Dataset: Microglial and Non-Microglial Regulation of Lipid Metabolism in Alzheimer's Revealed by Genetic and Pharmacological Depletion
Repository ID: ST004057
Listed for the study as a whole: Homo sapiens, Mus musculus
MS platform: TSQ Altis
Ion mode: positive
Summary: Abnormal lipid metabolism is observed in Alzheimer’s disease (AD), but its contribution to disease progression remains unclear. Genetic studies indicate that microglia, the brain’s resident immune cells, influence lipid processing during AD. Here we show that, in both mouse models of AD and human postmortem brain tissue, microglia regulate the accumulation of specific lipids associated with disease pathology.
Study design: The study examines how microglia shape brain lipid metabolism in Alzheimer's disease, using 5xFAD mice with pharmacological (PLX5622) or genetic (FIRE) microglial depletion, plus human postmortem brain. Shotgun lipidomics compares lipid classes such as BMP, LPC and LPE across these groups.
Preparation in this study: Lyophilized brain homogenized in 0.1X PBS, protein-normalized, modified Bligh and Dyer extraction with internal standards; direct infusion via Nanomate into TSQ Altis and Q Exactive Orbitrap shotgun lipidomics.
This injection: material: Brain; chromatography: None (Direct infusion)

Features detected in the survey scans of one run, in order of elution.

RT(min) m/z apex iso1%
0.85 660.4 3.1e5 -
0.86 618.6 5.2e5 60
0.86 532.3 4.8e5 -
0.86 661.4 4.4e5 -
0.86 629.4 3.6e5 -
0.86 744.6 3.4e5 -
0.86 647.7 3.1e5 -
0.86 634.4 3.1e5 -
0.86 561.3 3.0e5 -
0.86 612.9 3.0e5 -
0.87 501.2 8.4e5 -
0.87 533.3 3.7e5 -
0.87 576.8 3.3e5 -
0.87 505.2 3.3e5 -
0.87 645.3 3.3e5 -
0.87 604.1 3.1e5 -
0.88 960.1 5.0e5 50
0.88 589.3 4.7e5 -
0.88 542.8 4.6e5 -
0.88 961.7 4.4e5 87
0.88 541.9 4.3e5 -
0.88 959.2 3.8e5 74
0.88 572.8 3.8e5 -
0.88 540.9 3.6e5 -
0.88 595.8 3.4e5 -
0.88 559.7 3.3e5 -
0.88 806.1 3.1e5 -
0.89 832.5 1.2e6 -
0.89 550.7 6.5e5 -
0.89 751.6 4.1e5 -
0.89 533.0 3.4e5 -
0.89 940.6 3.4e5 -
0.89 685.7 3.2e5 -
0.89 639.1 3.2e5 -
0.89 935.0 3.0e5 -
0.90 616.3 5.3e5 -
0.90 956.1 4.6e5 66
0.90 622.3 3.4e5 -
0.90 733.1 3.3e5 -
0.90 688.2 3.3e5 -
0.90 948.9 4.7e5 -
0.90 716.7 3.5e5 -
0.90 852.3 3.3e5 -
0.90 953.6 3.0e5 -
0.91 705.8 4.9e5 -
0.91 706.5 4.8e5 68
0.91 705.0 4.4e5 -
0.91 704.1 4.2e5 -
0.91 893.4 3.6e5 -
0.91 730.1 3.5e5 -
0.91 529.5 3.4e5 -
0.92 713.4 7.5e5 64
0.92 715.4 4.3e5 -
0.92 649.0 3.9e5 -
0.92 555.8 3.8e5 -
0.92 537.0 3.8e5 -
0.92 873.4 3.3e5 -
0.92 745.0 3.2e5 -
0.92 587.2 3.2e5 -
0.92 984.7 3.1e5 -
0.92 664.5 3.0e5 -
0.93 647.5 6.7e5 -
0.93 748.2 4.5e5 73
0.93 599.2 4.5e5 -
0.93 890.8 4.4e5 -
0.93 891.4 4.1e5 87
0.93 687.3 3.5e5 -
0.93 958.5 3.5e5 -
0.93 578.2 3.2e5 -
0.93 643.3 3.2e5 -
0.93 956.5 3.2e5 -
0.93 725.8 3.2e5 -
0.94 824.7 6.8e5 -
0.94 636.3 5.0e5 -
0.94 569.4 4.8e5 -
0.94 597.8 4.6e5 -
0.94 598.3 4.2e5 -
0.94 642.4 4.1e5 -
0.94 630.4 3.2e5 -
0.94 526.6 3.1e5 -
0.94 516.3 3.1e5 -
0.94 541.4 3.0e5 -
0.95 821.5 6.3e5 -
0.95 507.2 5.6e5 -
0.95 593.3 4.3e5 -
0.95 705.4 4.3e5 -
0.95 730.4 4.1e5 -
0.95 557.6 3.6e5 -
0.95 583.1 3.6e5 -
0.95 939.5 3.5e5 -
0.95 513.8 3.4e5 -
0.95 736.1 3.4e5 -
0.95 691.0 3.3e5 -
0.95 920.4 3.3e5 -
0.95 602.3 3.2e5 -
0.95 977.2 6.5e5 95
0.95 560.9 5.2e5 -
0.95 826.8 4.4e5 -
0.95 976.4 4.3e5 -
0.95 641.4 4.2e5 -
